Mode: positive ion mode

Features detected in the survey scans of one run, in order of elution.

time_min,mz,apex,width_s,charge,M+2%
4.60,377.227,1.4e4,3,1,-
4.60,301.214,7.6e3,3,-,-
4.60,319.226,6.0e3,3,-,-
4.61,393.195,1.2e4,3,1,-
4.61,301.218,7.4e3,2,-,-
4.61,287.173,7.1e3,3,-,-
4.63,255.945,1.1e4,4,-,-
4.63,367.136,6.1e3,3,-,-
4.65,250.177,1.6e4,6,1,-
4.65,123.040,1.3e4,126,-,-
4.66,139.018,5.3e3,117,-,-
4.67,279.092,1.2e4,58,1,-
4.67,301.075,5.9e3,25,-,-
4.68,448.305,7.0e3,2,1,-
4.68,128.019,9.4e3,110,-,-
4.69,272.933,7.8e3,13,-,-
4.72,225.195,4.6e4,3,1,-
4.74,583.253,5.1e3,2,1,-
4.75,292.153,1.7e4,3,-,-
4.75,377.226,5.7e3,7,1,-
4.75,82.014,6.0e3,124,-,-
4.76,165.046,5.9e3,59,2,-
4.76,156.041,8.7e3,125,-,-
4.77,236.999,5.7e3,44,-,-
4.78,130.966,2.6e4,193,-,-
4.80,208.943,6.1e3,103,-,-
4.81,239.966,7.6e3,18,-,-
4.81,375.212,6.3e3,7,1,-
4.83,353.156,7.0e3,2,-,-
4.85,418.259,4.9e3,2,-,-
4.86,309.130,1.8e4,3,1,-
4.86,475.240,9.0e3,2,1,-
4.90,299.183,2.7e4,3,1,-
4.91,488.268,4.6e4,2,1,-
4.91,472.301,4.0e4,2,1,6
4.91,432.312,3.0e4,3,1,-
4.91,414.510,1.4e4,2,-,-
4.91,265.150,1.3e4,2,2,-
4.91,253.642,1.1e4,2,-,-
4.91,339.266,7.8e3,2,1,-
4.91,235.630,7.6e3,3,-,-
4.91,256.145,7.1e3,3,-,-
4.91,432.308,2.7e4,3,1,-
4.91,244.638,2.3e4,3,2,-
4.91,407.238,7.1e3,3,-,-
4.91,301.283,5.1e3,2,-,-
4.93,230.246,3.9e4,2,1,-
4.93,318.298,6.8e3,2,-,-
4.95,272.936,7.4e3,3,-,-
4.96,134.117,5.1e3,123,-,-
4.98,288.291,7.3e3,3,-,-
4.98,231.907,6.1e3,9,-,-
4.98,218.151,5.7e3,66,-,-
4.98,385.304,5.9e3,2,1,-
4.99,142.976,3.5e4,219,-,-
5.00,239.966,7.8e3,17,-,-
5.01,272.933,8.0e3,16,-,-
5.01,298.045,3.6e4,2,-,-
5.01,362.892,2.4e4,3,-,-
5.01,88.952,1.9e4,2,-,-
5.01,241.982,1.8e4,3,-,-
5.01,231.908,7.8e3,7,-,-
5.01,151.035,7.2e3,56,-,-
5.01,100.111,5.4e3,1,-,-
5.01,77.038,5.1e3,1,-,-
5.02,488.268,1.9e4,2,1,-
5.02,432.310,1.7e4,3,1,-
5.02,472.300,1.6e4,3,1,-
5.02,244.638,1.2e4,3,-,-
5.02,254.249,5.1e3,2,-,-
5.03,272.257,7.7e3,3,-,-
5.07,185.114,6.5e3,99,-,-
5.09,288.291,2.7e4,3,1,-
5.09,375.213,2.1e4,3,1,-
5.11,318.104,1.3e4,3,-,-
5.11,320.103,6.5e3,3,-,-
5.11,535.205,2.6e4,2,1,99
5.13,184.002,1.2e4,112,-,-
5.13,158.961,9.9e3,117,-,-
5.14,126.989,4.9e3,16,-,-
5.16,255.942,1.1e4,8,-,-
5.16,348.989,6.8e3,4,-,-
5.17,350.985,7.0e3,4,-,-
5.19,256.299,7.4e3,3,-,-
5.20,375.213,3.8e4,3,1,-
5.20,407.241,1.3e4,3,1,-
5.21,230.246,3.6e4,3,1,-
5.21,228.267,5.9e3,3,-,-
5.26,272.933,8.4e3,15,-,-
5.26,359.219,7.8e3,3,1,-
5.27,255.942,1.1e4,2,-,-
5.27,238.216,5.5e3,3,-,-
5.28,839.666,6.2e3,3,-,-
5.28,839.261,5.3e3,3,1,-
5.28,839.462,7.3e3,3,-,-
5.29,255.945,1.1e4,3,-,-
5.29,231.907,5.8e3,12,-,-
5.32,255.942,1.0e4,2,-,-
5.32,174.127,2.5e4,3,1,-
5.32,298.274,1.2e4,2,1,-
5.32,320.253,6.3e3,2,1,-
5.32,218.151,5.3e3,41,-,-
5.33,165.046,5.4e3,57,2,-
5.34,324.236,1.4e4,3,1,-
5.36,272.933,8.2e3,10,-,-
5.36,112.978,1.0e4,127,-,-
5.40,279.233,5.4e3,3,-,-
5.41,239.966,8.1e3,19,-,-
5.41,437.193,2.2e4,3,1,5
5.41,453.169,6.2e3,3,-,-
5.42,415.211,7.7e3,3,1,-
5.42,359.219,6.4e3,3,1,-
5.42,231.907,5.8e3,13,-,-
5.43,268.264,1.5e4,3,1,-
5.43,429.369,2.2e4,2,1,-
5.43,268.261,1.5e4,3,1,-
5.44,346.199,1.9e4,3,1,-
5.45,459.465,2.6e4,2,-,-
5.45,238.109,2.2e4,2,2,-
5.45,307.127,6.4e3,3,-,-
5.45,159.076,6.3e3,3,-,-
5.45,325.138,5.3e3,3,1,-
5.46,255.942,1.0e4,4,-,-
5.49,370.295,6.0e3,2,-,-
5.49,335.218,2.0e4,4,1,-
5.49,337.233,1.0e4,3,-,-
5.49,295.226,7.8e3,4,1,-
5.49,293.208,5.4e3,5,-,-
5.50,302.305,3.6e4,2,1,-
5.50,253.633,1.1e4,3,-,-
5.50,353.199,6.3e3,3,-,-
5.50,104.106,8.0e3,3,-,-
5.51,457.227,1.2e4,3,1,-
5.51,225.090,5.1e3,3,-,-
5.51,298.045,3.1e4,1,-,-
5.51,362.891,2.2e4,2,-,-
5.51,318.878,1.1e4,1,-,-
5.51,101.950,1.0e4,2,-,-
5.51,231.910,8.5e3,2,-,-
5.51,151.035,6.7e3,42,-,-
5.51,177.103,5.7e3,2,-,-
5.51,212.072,4.9e3,1,-,-
5.52,167.012,1.5e4,109,-,-
5.52,539.207,1.2e4,3,1,-
5.52,391.244,1.2e4,5,-,-
5.53,255.945,1.1e4,13,-,-
5.53,272.933,8.5e3,9,-,-
5.54,531.266,7.3e3,3,1,-
5.54,318.299,8.6e3,3,1,-
5.55,272.200,2.0e4,3,-,-
5.55,459.377,7.1e3,3,1,-
5.55,256.171,5.8e3,2,-,-
5.56,236.999,5.0e3,6,-,-
5.57,359.220,2.6e4,3,1,-
5.57,239.966,7.7e3,15,-,-
5.57,375.193,6.0e3,3,1,-
5.57,215.092,5.4e3,67,-,-
5.57,231.910,5.4e3,6,-,-
5.58,158.027,2.5e4,127,-,-
5.58,335.218,2.2e4,3,1,-
5.58,277.216,6.9e3,4,-,-
5.59,110.008,1.5e4,109,-,-
5.59,455.386,9.4e3,3,-,-
5.60,426.261,2.5e4,3,1,-
5.62,382.315,1.6e4,3,-,-
5.62,175.133,7.4e3,3,-,-
5.62,450.297,7.6e3,3,1,-
5.62,282.277,6.7e3,4,1,-
5.62,287.617,5.6e3,3,-,-
5.63,468.527,4.2e4,2,1,-
5.63,552.260,3.1e4,3,1,6
5.63,262.637,1.7e4,3,-,-
5.63,295.608,1.6e4,3,2,-
5.63,569.249,1.0e4,3,1,-
5.63,553.261,7.7e3,3,-,-
5.63,487.281,7.1e3,2,2,-
5.63,468.699,5.8e3,2,-,-
5.64,263.201,4.2e4,3,-,-
5.66,311.259,5.6e3,3,1,-
5.66,452.275,8.5e3,3,1,-
5.67,350.253,5.0e3,5,1,-
5.68,266.641,1.8e4,2,-,-
5.69,228.270,3.0e4,2,1,-
5.69,542.324,1.2e4,2,1,8
5.69,516.304,6.4e3,3,1,-
5.70,711.461,5.3e3,3,1,18
5.72,322.270,3.2e4,3,1,3
5.72,266.284,1.9e4,3,1,-
5.72,252.269,1.6e4,2,1,-
5.72,264.268,1.3e4,3,-,-
5.72,476.275,5.5e3,3,1,-
5.72,282.583,8.3e3,2,-,-
5.73,278.638,1.4e4,3,-,-
5.74,149.060,1.1e4,3,1,-
5.74,231.907,5.8e3,14,-,-
5.75,417.336,7.2e3,3,1,-
5.76,416.337,3.6e4,3,1,4
5.77,454.327,9.3e3,3,1,-
5.77,393.260,6.5e3,3,1,-
5.77,410.267,3.3e4,3,1,-
